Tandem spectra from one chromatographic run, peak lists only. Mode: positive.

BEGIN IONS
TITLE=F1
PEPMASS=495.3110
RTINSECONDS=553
111.1203 54
142.9565 46
158.9634 91
180.1867 56
226.9533 100
268.2294 70
281.1816 48
291.1259 56
301.1463 39
380.8990 41
410.2921 36
455.3186 44
478.7346 50
489.8939 43
END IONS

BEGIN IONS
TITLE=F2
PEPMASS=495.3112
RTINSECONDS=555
109.1030 34
158.9680 46
208.1064 30
208.9542 20
216.8992 20
226.9487 100
244.2602 24
288.9263 20
293.1741 21
309.1209 23
376.1752 22
381.2935 30
419.2574 24
439.1953 23
END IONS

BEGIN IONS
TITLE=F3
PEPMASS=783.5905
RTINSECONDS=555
184.0749 14
226.9516 22
378.9303 6
391.2825 24
393.2985 100
393.3546 6
394.2995 29
395.3006 7
413.2666 57
414.2697 20
514.8950 6
544.8605 6
648.1321 6
666.8854 6
END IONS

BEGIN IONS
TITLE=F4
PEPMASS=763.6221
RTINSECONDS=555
184.0771 41
201.0078 13
226.9484 10
327.9078 13
354.9078 12
370.1856 10
391.2861 32
392.2787 20
393.2974 100
394.2984 17
394.8438 10
395.2957 10
451.7119 13
491.8869 10
END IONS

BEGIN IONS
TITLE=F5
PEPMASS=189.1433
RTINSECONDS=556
118.9766 30
134.0972 100
135.1046 23
145.0748 20
149.1205 83
149.9280 14
150.1230 18
172.1072 19
173.1115 20
174.1201 17
175.1098 11
END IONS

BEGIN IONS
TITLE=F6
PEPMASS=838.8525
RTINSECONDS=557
134.0160 18
213.0737 16
226.9590 48
243.9379 17
270.9707 17
294.9422 21
298.8541 15
362.9325 100
393.3071 18
430.9138 53
458.8416 15
472.9089 17
498.9065 23
559.2100 15
END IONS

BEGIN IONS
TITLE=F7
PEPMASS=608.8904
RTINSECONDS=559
135.0048 25
158.9656 13
200.9527 100
203.1409 14
209.1268 15
226.9554 18
268.1479 13
270.9761 25
320.8718 12
325.1603 13
340.3632 13
366.9152 14
396.3163 16
501.8414 15
END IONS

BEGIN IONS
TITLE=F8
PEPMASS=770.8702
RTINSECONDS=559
153.0487 15
161.0185 16
184.0731 39
185.0805 13
197.7846 22
226.9511 100
230.9237 16
294.9352 17
362.9286 52
368.8734 15
397.1369 17
413.2650 25
430.9137 14
634.8942 16
END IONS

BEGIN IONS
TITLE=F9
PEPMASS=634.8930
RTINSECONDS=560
158.9638 40
181.0453 11
226.9526 100
227.9501 14
252.1295 13
277.1383 18
279.1216 15
292.1558 11
314.9142 12
336.9389 11
369.2825 11
429.8243 12
430.9308 13
579.3618 11
END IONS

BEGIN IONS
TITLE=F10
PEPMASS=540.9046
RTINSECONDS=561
123.0442 17
129.9873 18
135.0014 29
149.1396 27
169.0483 17
175.9616 17
200.9523 100
201.9511 15
211.1000 21
224.8849 16
268.9372 18
365.1980 18
366.7971 17
441.2915 17
END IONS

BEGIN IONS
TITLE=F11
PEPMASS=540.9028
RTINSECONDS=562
132.9879 12
135.0031 21
158.9661 12
173.1037 9
191.1134 11
200.9530 100
211.0913 13
226.9489 21
270.9939 10
295.1602 9
296.2039 9
301.2050 9
380.1575 9
413.2845 12
END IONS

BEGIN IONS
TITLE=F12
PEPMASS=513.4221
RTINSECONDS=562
158.9667 60
174.9467 70
184.8974 60
226.9554 100
239.9467 73
239.9744 54
242.9463 48
281.1716 64
311.1256 67
311.2485 52
311.9229 49
510.5875 49
511.5398 51
511.5758 56
END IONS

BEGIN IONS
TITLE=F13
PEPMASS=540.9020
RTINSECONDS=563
118.9744 14
129.9895 17
162.9408 15
173.0826 17
200.9522 100
201.9767 12
202.9565 17
250.8795 14
270.9698 17
343.1222 12
360.2061 12
403.2757 13
507.8149 12
518.3588 21
END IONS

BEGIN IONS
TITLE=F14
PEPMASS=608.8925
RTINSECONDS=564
111.0909 12
158.9637 26
200.9532 100
226.9506 37
249.1677 12
249.9223 10
256.9364 14
264.2353 10
270.9755 28
336.9173 20
406.9489 10
409.3814 11
470.8207 10
534.1915 11
END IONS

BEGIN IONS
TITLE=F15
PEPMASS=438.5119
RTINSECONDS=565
129.9872 80
193.0855 87
214.2579 73
266.2870 100
267.1190 36
275.0912 61
308.1175 52
365.2701 75
376.2060 41
378.3011 70
412.3221 68
END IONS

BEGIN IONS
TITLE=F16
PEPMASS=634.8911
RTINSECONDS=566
158.9655 17
174.9569 9
216.9281 7
226.9506 100
227.9533 8
263.1297 7
277.1478 7
294.9350 16
362.8488 11
362.9212 23
419.3830 7
497.3877 7
632.7452 8
633.1715 7
END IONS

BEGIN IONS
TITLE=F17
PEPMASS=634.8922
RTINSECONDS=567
150.1231 10
158.9640 18
215.1092 9
226.9535 100
279.1099 10
293.1636 9
294.9510 16
359.1383 11
362.8390 11
413.3252 10
439.4874 9
533.8653 10
581.2316 11
632.4111 12
END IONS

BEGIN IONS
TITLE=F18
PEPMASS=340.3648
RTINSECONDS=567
95.0913 100
97.0674 87
136.0627 98
137.0580 67
144.1368 64
213.0563 92
251.2140 92
267.0606 70
273.1540 66
298.1802 56
310.1576 66
338.6837 50
END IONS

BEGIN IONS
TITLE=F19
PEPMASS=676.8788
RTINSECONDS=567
200.9525 100
226.9538 34
268.9438 16
269.8682 13
323.9235 15
336.9283 91
338.1273 14
351.2171 14
357.0144 15
385.1875 14
393.2989 13
436.8713 15
489.9117 14
563.9125 14
END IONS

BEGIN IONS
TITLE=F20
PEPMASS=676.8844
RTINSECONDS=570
104.9279 17
153.0165 18
200.9551 100
243.9490 16
270.9773 20
294.9398 17
336.9246 72
337.9220 16
338.9764 17
362.9230 14
397.1999 16
404.9406 21
573.1793 19
617.5546 16
END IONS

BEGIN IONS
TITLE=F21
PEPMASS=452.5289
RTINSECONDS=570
158.9643 96
182.9648 81
191.1132 66
203.1039 87
219.0910 83
243.2781 53
301.1357 100
319.1519 91
333.2119 49
375.0988 64
383.1431 57
386.1328 85
428.1050 92
450.2661 70
END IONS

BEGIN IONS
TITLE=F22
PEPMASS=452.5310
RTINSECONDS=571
158.9621 74
163.9127 89
226.9578 87
227.2007 31
259.0493 57
270.3127 100
295.1122 80
365.1787 89
424.2105 72
433.3051 81
449.3630 67
END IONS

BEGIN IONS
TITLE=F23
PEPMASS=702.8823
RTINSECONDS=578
158.9630 28
216.9232 13
223.0616 10
226.9511 100
276.9389 9
294.9411 27
349.1939 11
352.9040 9
352.9301 15
362.9254 76
423.1942 10
430.9358 12
454.8037 12
503.8751 10
END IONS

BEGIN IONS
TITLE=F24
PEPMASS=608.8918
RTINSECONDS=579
150.1252 10
200.9527 100
226.9498 11
243.9435 14
249.1578 13
250.1134 11
253.1327 12
270.9688 10
336.8431 10
336.9251 15
404.9071 13
406.9440 10
606.9077 11
608.8851 17
END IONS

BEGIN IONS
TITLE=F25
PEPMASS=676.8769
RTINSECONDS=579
123.0438 15
200.9516 49
201.9509 19
226.9533 40
239.9708 17
243.9393 15
249.1578 15
296.1450 15
336.8318 16
336.9239 100
337.0257 15
362.9377 17
430.9231 15
443.9323 15
END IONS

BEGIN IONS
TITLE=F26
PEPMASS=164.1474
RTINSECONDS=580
107.0748 10
118.0772 8
119.0784 9
120.0826 19
121.0869 8
122.0920 8
134.0954 87
135.1049 100
137.1159 9
140.0561 9
145.0745 8
148.1139 17
149.1167 13
164.1447 22
END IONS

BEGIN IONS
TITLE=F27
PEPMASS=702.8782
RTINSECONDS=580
158.9625 26
184.0753 11
226.8584 10
226.9518 100
227.9559 11
242.9270 9
294.9430 14
362.9242 60
363.9229 10
430.9101 15
446.8976 10
475.4949 11
501.9381 10
566.8258 10
END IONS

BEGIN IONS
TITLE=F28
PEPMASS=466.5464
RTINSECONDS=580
129.9869 86
191.1597 67
223.1270 67
224.9351 100
226.9423 65
239.1175 83
242.2854 71
250.1231 65
307.8688 58
329.2128 76
352.1945 60
407.2090 89
423.1692 75
464.3111 69
END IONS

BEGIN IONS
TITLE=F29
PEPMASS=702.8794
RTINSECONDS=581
158.9635 19
226.9519 100
265.1122 6
294.9401 12
321.1991 7
361.9148 6
362.9240 10
423.2389 8
430.9133 11
459.8428 6
498.9014 7
530.8517 7
540.8994 6
588.8742 6
END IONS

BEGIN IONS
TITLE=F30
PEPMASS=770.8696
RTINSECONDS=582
184.0698 11
189.0441 13
216.9249 12
226.9511 100
227.9575 19
228.9614 12
294.9405 11
319.1478 12
362.9291 33
367.0819 14
383.2281 11
420.8918 13
430.9100 25
473.2279 15
END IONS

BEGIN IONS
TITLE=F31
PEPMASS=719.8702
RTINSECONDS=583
158.9627 43
226.9504 100
243.9389 27
270.9690 24
298.9117 31
310.9246 26
311.9234 24
378.8923 42
379.9071 32
398.8768 42
400.9641 26
491.3251 23
512.4615 24
545.4584 26
END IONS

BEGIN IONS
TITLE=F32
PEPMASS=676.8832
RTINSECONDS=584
200.9530 100
226.9500 44
268.9370 18
270.9729 30
294.9301 14
321.8812 23
336.9274 61
345.9666 17
368.8770 15
406.9287 16
447.7950 15
492.0279 16
497.9121 16
638.4456 15
END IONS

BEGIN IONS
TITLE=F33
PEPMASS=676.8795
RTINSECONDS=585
158.9669 16
198.9618 12
200.9530 100
206.1301 10
226.9518 33
228.9650 13
240.8539 18
265.9656 14
302.2213 11
310.9361 16
336.9277 37
401.9581 13
534.7667 13
544.8697 11
END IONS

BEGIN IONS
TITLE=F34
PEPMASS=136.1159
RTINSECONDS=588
91.0559 6
92.0633 7
93.0704 6
94.0792 6
103.0591 6
105.0464 8
105.0628 11
106.0654 22
111.0659 8
119.0724 9
120.0806 79
121.0891 100
134.0969 24
136.1140 28
END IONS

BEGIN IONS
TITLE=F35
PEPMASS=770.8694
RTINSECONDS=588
158.9634 15
226.9515 100
289.1433 8
333.9433 7
362.9285 47
366.8916 9
368.8816 10
413.2609 7
430.8528 8
430.9157 26
432.9290 8
486.2762 8
498.8964 10
724.7668 8
END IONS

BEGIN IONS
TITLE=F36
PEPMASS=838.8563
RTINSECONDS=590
158.9642 17
226.9530 36
294.9389 28
297.9911 14
327.3241 14
336.9169 15
362.9244 34
364.9431 15
430.8480 15
430.9144 100
444.8898 13
496.1686 20
498.9041 41
566.8906 17
END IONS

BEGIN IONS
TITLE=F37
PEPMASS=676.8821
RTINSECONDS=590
158.9694 21
200.9541 23
226.9542 25
235.1311 17
265.9656 19
270.9742 20
336.9290 100
337.8527 16
404.9173 67
466.5242 19
472.8967 55
498.9297 17
540.8862 26
612.0875 17
END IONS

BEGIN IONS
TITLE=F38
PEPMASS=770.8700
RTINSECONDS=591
226.9496 72
228.9525 16
294.9415 26
362.9305 78
404.9144 16
430.9153 100
498.9031 61
499.9070 34
528.2641 17
566.8927 27
633.3556 17
657.6191 18
713.9500 17
724.8604 19
END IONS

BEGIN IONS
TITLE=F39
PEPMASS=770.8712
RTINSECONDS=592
226.9494 49
294.9305 19
310.9137 15
362.9262 100
430.9120 99
432.9224 21
467.5341 16
498.8943 68
526.3118 16
566.8883 21
567.8797 19
634.8754 16
651.8536 14
666.8312 17
END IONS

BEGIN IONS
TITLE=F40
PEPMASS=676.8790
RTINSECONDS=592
90.9813 20
200.9522 23
226.9509 41
265.9561 24
270.9643 16
336.9308 100
368.1994 17
404.9121 51
433.3076 16
469.9357 18
472.9002 58
540.8950 17
635.3896 19
650.8682 19
END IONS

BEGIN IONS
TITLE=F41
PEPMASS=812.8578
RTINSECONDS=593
135.0063 22
184.0706 18
311.9146 17
336.9270 100
362.9408 27
369.9007 18
404.9182 32
423.1766 18
472.9019 25
540.8196 18
725.1110 24
742.8546 17
749.4268 17
786.8421 18
END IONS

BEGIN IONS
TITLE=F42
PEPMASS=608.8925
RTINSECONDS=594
200.9529 100
202.9588 8
226.9498 15
250.1764 7
268.9471 7
310.9421 9
336.8319 7
336.9242 18
352.9187 10
380.9095 7
407.2128 8
477.3060 7
557.8306 7
606.2308 8
END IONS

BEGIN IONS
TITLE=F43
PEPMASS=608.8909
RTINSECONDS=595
129.9872 10
132.9904 11
158.9661 22
200.9542 100
226.9539 34
242.9201 9
244.9792 13
268.9436 10
270.9447 8
338.9290 9
369.1792 9
404.9189 9
450.8367 9
493.2870 9
END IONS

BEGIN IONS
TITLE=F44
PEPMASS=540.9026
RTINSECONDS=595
129.9895 14
135.0023 25
137.1302 13
158.9709 14
174.9545 11
200.9513 100
226.9585 17
242.9431 11
259.1263 12
276.9495 21
360.8903 13
472.2902 11
538.5946 17
538.7919 11
END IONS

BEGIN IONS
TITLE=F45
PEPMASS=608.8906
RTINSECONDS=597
129.9907 12
135.0039 12
169.0458 14
200.9539 100
201.9741 12
226.9516 22
243.9473 13
244.9793 12
267.1323 15
320.8648 11
321.8780 12
411.3976 12
418.8747 12
505.4235 12
END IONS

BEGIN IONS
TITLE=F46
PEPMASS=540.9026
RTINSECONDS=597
109.1010 12
135.0023 26
158.9595 15
200.9525 100
226.9538 20
235.1283 14
243.9401 19
264.9218 11
270.8630 12
270.9675 12
271.9187 12
503.8141 13
532.3262 15
538.5875 12
END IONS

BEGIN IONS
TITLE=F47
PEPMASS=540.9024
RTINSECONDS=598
132.9904 15
133.9814 14
135.0051 16
138.1248 15
200.9527 100
226.9519 21
239.9529 11
263.1689 16
265.9494 13
270.9787 14
271.9645 11
308.9041 13
336.9263 20
370.1932 11
END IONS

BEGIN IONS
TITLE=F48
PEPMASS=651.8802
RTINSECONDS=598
158.9636 36
226.9523 100
242.9339 16
243.9426 42
244.9761 12
310.9045 12
312.9748 16
362.9303 14
380.8757 14
394.2864 13
394.8953 12
575.8463 13
649.3892 14
649.4669 17
END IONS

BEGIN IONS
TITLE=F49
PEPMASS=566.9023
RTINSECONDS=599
90.9752 6
133.0914 7
158.9637 68
160.9705 6
175.0993 7
199.0909 7
203.0275 7
226.9529 100
227.9552 6
294.9508 11
300.9081 6
333.1685 8
362.9347 7
474.4334 6
END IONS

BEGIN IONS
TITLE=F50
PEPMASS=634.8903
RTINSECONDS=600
129.9891 5
158.9646 19
200.9514 5
226.9514 100
227.7831 5
227.9591 8
294.9346 11
296.9922 5
362.9316 19
378.9362 5
379.9078 4
421.2360 4
430.9017 5
472.8915 4
END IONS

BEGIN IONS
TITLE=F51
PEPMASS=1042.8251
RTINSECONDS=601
158.9639 17
200.9577 15
226.9515 100
227.9515 16
430.9125 34
453.1683 15
521.0543 14
524.8224 15
566.8945 25
620.8289 14
635.8793 15
783.7841 17
851.6329 16
906.8539 16
END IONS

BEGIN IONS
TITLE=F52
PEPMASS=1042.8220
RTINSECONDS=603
158.9598 13
158.9871 18
226.9520 100
295.9337 13
352.9127 16
362.9264 14
430.9089 23
498.9058 35
500.9594 14
566.8514 18
566.8923 14
635.8780 27
702.8620 27
703.8875 18
END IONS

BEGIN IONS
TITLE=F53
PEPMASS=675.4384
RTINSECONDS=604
107.9688 14
200.9521 100
216.9379 15
226.9476 29
265.9634 15
268.9347 19
310.9219 11
336.2888 11
336.9296 87
367.8992 11
404.9203 26
537.2454 14
672.4522 13
673.5283 18
END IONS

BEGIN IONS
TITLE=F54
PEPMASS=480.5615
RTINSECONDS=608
137.0579 63
158.9618 91
178.1727 81
226.9458 100
229.2662 91
242.2874 72
258.2875 74
333.2192 100
343.1289 70
345.2599 84
353.2636 74
389.1775 68
410.2958 63
478.5210 75
END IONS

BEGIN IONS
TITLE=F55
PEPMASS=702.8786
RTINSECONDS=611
158.9628 13
226.9516 100
227.9577 5
291.1900 5
294.9367 15
336.9347 6
362.9254 14
379.9281 5
430.9201 11
472.8952 5
490.8318 5
506.8955 6
532.9221 5
699.9813 6
END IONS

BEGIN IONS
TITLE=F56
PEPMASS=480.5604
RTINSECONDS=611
135.0059 70
226.9516 78
252.9641 49
262.1106 72
294.9445 56
301.1286 48
321.2207 71
361.8658 55
377.1171 57
393.1407 59
413.2666 57
435.2497 51
461.5347 65
478.5392 100
END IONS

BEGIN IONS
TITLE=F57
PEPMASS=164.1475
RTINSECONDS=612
96.0874 8
106.0641 11
107.0693 8
120.0805 25
132.0829 8
134.0967 98
135.1047 100
136.1058 8
146.0911 9
147.1050 8
148.1110 22
149.1202 21
150.1180 9
164.1446 22
END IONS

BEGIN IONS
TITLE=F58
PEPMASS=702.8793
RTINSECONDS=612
158.9646 26
200.9499 5
216.9298 5
226.9519 100
237.1063 6
294.9416 11
362.9240 9
362.9872 5
363.9239 5
364.9806 5
430.9120 15
532.4581 6
567.5183 5
645.4587 7
END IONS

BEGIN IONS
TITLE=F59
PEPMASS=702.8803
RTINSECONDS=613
135.0084 8
158.9646 8
216.9284 8
222.1149 8
226.9531 100
227.9505 14
229.2000 8
294.9456 52
295.9332 8
362.9286 46
363.9249 11
391.3085 7
430.9129 9
624.5132 8
END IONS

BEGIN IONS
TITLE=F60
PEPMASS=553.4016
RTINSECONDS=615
135.0048 26
147.0011 32
158.9663 35
164.1165 26
197.9747 26
200.9483 37
216.9225 26
280.9010 28
313.1785 100
314.1801 88
314.2396 35
365.1937 27
550.6388 48
551.6818 29
END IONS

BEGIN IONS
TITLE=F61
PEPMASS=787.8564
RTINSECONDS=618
226.9527 100
242.9366 18
243.9410 30
294.9371 19
310.9187 16
311.9358 16
362.9225 35
378.9110 42
430.9051 25
498.9087 16
514.8978 16
532.8531 17
556.8214 17
719.9721 16
END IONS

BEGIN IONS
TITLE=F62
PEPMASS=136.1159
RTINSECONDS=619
106.0653 15
118.0665 5
119.0743 5
120.0820 55
121.0894 100
122.0935 10
134.0959 14
136.1121 20
END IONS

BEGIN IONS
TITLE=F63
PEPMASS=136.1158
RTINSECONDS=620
91.0595 4
106.0664 11
107.0750 7
119.0718 5
120.0809 44
121.0888 100
122.0919 17
134.0969 13
END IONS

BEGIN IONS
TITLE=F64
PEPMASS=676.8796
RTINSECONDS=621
125.0923 15
158.9642 27
200.9539 100
226.9529 57
265.9583 31
268.9442 25
270.9824 15
310.9395 22
336.9248 60
362.9203 23
404.9160 22
472.9304 13
654.8065 13
674.5802 14
END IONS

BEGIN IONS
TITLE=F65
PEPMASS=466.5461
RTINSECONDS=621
129.9940 77
135.0038 37
158.9632 100
163.1416 50
184.9867 38
221.0988 49
227.9573 59
242.2828 40
337.2018 56
338.1710 41
379.1880 51
399.2295 60
410.7355 53
422.1963 50
END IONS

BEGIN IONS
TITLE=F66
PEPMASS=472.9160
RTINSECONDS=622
123.0529 24
135.0088 14
149.0229 19
161.1068 14
200.9523 100
202.9905 18
226.9562 39
242.9254 17
270.9805 13
317.1606 16
333.9680 13
336.9292 25
433.2429 13
471.3505 24
END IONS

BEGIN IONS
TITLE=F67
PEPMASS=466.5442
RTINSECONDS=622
107.9729 100
123.0418 70
129.9833 85
135.0060 69
158.9644 68
159.9696 65
197.9692 55
200.9513 59
226.9487 62
254.0036 55
271.0593 59
295.1190 74
329.2531 61
464.2969 95
END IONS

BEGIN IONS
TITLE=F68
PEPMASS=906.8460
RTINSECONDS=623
158.9643 17
200.9533 32
226.9506 64
227.9664 17
294.9317 20
312.0389 17
362.9238 73
363.9211 16
430.9153 100
498.9100 76
566.8924 41
569.4028 15
634.8517 15
702.7914 15
END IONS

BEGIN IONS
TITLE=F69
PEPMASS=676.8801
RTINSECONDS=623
158.9599 18
175.9563 11
200.9518 100
226.9521 45
232.8905 11
265.9602 20
270.9706 11
294.9346 17
336.9303 48
338.9693 11
350.9485 11
379.9118 11
404.9148 17
431.3852 12
END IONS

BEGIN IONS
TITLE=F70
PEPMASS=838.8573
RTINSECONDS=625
158.9641 14
226.9533 60
242.9308 8
285.9303 8
294.9394 29
362.9289 100
420.9049 8
430.9155 89
431.9040 11
447.9427 8
498.9010 19
499.8951 9
634.8582 7
634.8936 8
END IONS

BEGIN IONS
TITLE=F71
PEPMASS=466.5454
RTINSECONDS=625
158.9633 100
180.0372 36
191.9314 41
201.9514 41
214.2577 57
226.9619 54
227.0839 42
252.0948 49
295.1398 42
377.1989 53
398.1886 45
407.1699 37
431.2861 53
464.3088 42
END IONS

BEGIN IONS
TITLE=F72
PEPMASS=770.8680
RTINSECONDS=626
158.9623 18
226.9523 100
227.9572 11
243.9562 6
295.9515 6
362.9302 52
363.9292 6
364.9429 8
366.8972 6
430.9172 28
498.8993 8
572.8461 6
601.5298 7
700.1425 6
END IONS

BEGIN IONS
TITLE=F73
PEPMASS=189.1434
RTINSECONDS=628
106.9108 12
118.9681 15
132.0673 14
133.0916 21
134.0974 100
148.1164 14
149.1216 40
150.1212 17
156.0897 14
157.0908 21
173.1122 23
174.1056 26
174.1231 18
175.1338 14
END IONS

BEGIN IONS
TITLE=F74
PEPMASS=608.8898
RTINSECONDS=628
129.9852 11
135.0049 18
137.0535 9
158.9686 13
173.1248 9
197.9724 9
200.9539 100
203.0022 10
226.9518 37
270.9780 9
301.1087 9
336.9361 22
362.9390 10
605.9053 11
END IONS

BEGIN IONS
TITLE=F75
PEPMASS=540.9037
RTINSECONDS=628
129.9919 13
132.9882 26
135.0024 16
158.9653 19
197.9584 14
200.9519 100
203.1724 15
226.9559 16
268.9568 14
295.1264 16
336.9339 14
383.1478 16
422.2665 15
507.3137 15
END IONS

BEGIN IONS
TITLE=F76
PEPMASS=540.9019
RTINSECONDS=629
129.9890 20
135.0043 40
158.9654 19
197.9861 17
200.8132 23
200.9538 100
202.9878 22
216.9197 18
226.9528 28
227.9574 18
238.1191 18
341.2008 18
407.1579 27
411.2480 27
END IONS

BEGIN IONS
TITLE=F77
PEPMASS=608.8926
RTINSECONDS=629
129.9850 11
135.0045 17
158.9660 13
200.9524 100
226.9510 21
265.9599 24
268.9395 15
268.9731 11
270.9741 18
310.9361 14
312.2957 12
336.9313 32
516.8785 12
606.3945 12
END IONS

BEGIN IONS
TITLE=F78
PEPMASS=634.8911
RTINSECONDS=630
123.0465 5
158.9646 18
216.9229 6
226.9531 100
289.2346 4
294.9356 10
316.9167 4
362.9359 10
439.1499 5
565.4263 5
631.4362 6
631.5327 4
632.1683 5
632.4517 4
END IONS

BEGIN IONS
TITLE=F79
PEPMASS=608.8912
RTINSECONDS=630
139.0363 11
158.9664 31
197.9780 11
200.9536 100
202.9607 14
226.9528 36
253.1040 10
283.2628 10
318.8576 10
336.9261 14
404.1241 11
443.9423 12
543.3060 11
607.3904 11
END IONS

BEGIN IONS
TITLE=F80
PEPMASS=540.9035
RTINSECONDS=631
129.9874 18
134.9994 12
158.9651 18
200.9513 100
226.9503 27
240.9252 12
265.9562 15
268.9472 15
274.0298 17
335.1954 22
368.8853 13
381.2258 13
510.3438 21
539.3656 18
END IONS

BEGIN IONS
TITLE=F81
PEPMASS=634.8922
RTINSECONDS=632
158.9638 43
159.9696 6
171.1037 6
218.9173 6
226.9515 100
240.0576 6
294.9371 20
323.2001 7
362.9275 16
429.3331 7
498.8896 7
631.5020 8
633.1663 7
633.3419 7
END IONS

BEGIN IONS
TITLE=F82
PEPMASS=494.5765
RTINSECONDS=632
147.9946 62
206.9194 71
249.1802 58
268.3042 68
270.3140 100
271.3182 69
271.8954 75
296.1799 71
303.8980 55
311.1184 62
359.1438 62
379.1608 75
475.8301 81
492.5529 58
END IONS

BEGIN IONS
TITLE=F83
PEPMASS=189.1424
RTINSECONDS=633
91.0614 17
93.0779 22
106.0645 17
117.0611 20
133.0729 22
134.0952 100
135.1023 20
145.0844 14
148.1132 16
149.1197 99
151.1268 16
173.1072 32
174.1157 27
174.1341 31
END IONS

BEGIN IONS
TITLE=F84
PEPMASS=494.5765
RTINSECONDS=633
158.9612 49
201.9569 44
226.9517 42
237.0943 45
240.2672 46
242.2817 100
265.1450 46
288.8923 71
291.8971 47
310.8973 35
369.1713 50
455.3049 46
479.2178 35
492.7035 32
END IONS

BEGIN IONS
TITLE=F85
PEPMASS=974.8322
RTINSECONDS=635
135.0037 24
226.9491 37
362.9272 30
363.9324 20
430.9140 100
498.9034 88
566.8850 62
634.8658 30
634.8855 25
634.9283 26
635.8473 19
638.4758 22
705.8968 21
711.0456 21
END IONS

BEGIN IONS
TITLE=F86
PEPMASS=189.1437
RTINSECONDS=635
106.0658 16
109.0281 14
119.0721 11
120.0667 12
121.9625 10
134.0965 82
135.1061 18
149.1217 100
150.1237 14
151.1734 6
160.1143 14
161.1245 8
174.1263 11
175.1203 13
END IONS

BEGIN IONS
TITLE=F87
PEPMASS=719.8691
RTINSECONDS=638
123.0396 18
129.9939 19
200.9541 31
226.9545 100
227.9542 19
242.9368 34
243.9424 35
270.9904 19
312.9640 21
336.9268 35
378.9118 18
393.1133 20
464.9230 30
611.8262 20
END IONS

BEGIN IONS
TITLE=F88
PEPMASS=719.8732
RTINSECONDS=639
158.9633 28
226.9520 100
239.9648 18
242.9240 15
243.9431 29
287.9761 18
294.9402 31
369.9361 17
383.0766 22
448.9450 17
449.3203 24
537.2494 17
607.1092 16
681.5806 19
END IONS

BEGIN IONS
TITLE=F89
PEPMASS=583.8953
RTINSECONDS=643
107.9690 18
134.0155 18
158.9681 46
174.9356 16
198.9612 17
226.9508 100
242.9331 33
243.9421 27
254.1076 20
294.9385 19
309.2145 16
310.9387 20
325.1665 16
581.2632 17
END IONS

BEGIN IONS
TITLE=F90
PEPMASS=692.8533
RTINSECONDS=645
135.0036 14
187.0031 15
197.0768 16
198.9615 15
200.9540 28
216.9225 43
226.9522 100
270.9776 17
294.9362 15
336.9299 31
338.9395 15
352.8998 14
404.8983 15
495.5874 14
END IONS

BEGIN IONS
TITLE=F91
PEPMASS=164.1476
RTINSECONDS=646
91.0581 5
107.0689 7
120.0813 27
121.0840 13
134.0972 71
135.1046 100
137.0672 5
146.0929 9
147.0928 5
148.0914 5
148.1121 16
149.0666 8
149.1208 24
150.1241 6
END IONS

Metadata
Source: Acropora yongei
MS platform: maXis
Method: C18 UPLC, positive ESI, maXis Q-TOF
Material: coral tissue extract
Extract: 70% methanol
Data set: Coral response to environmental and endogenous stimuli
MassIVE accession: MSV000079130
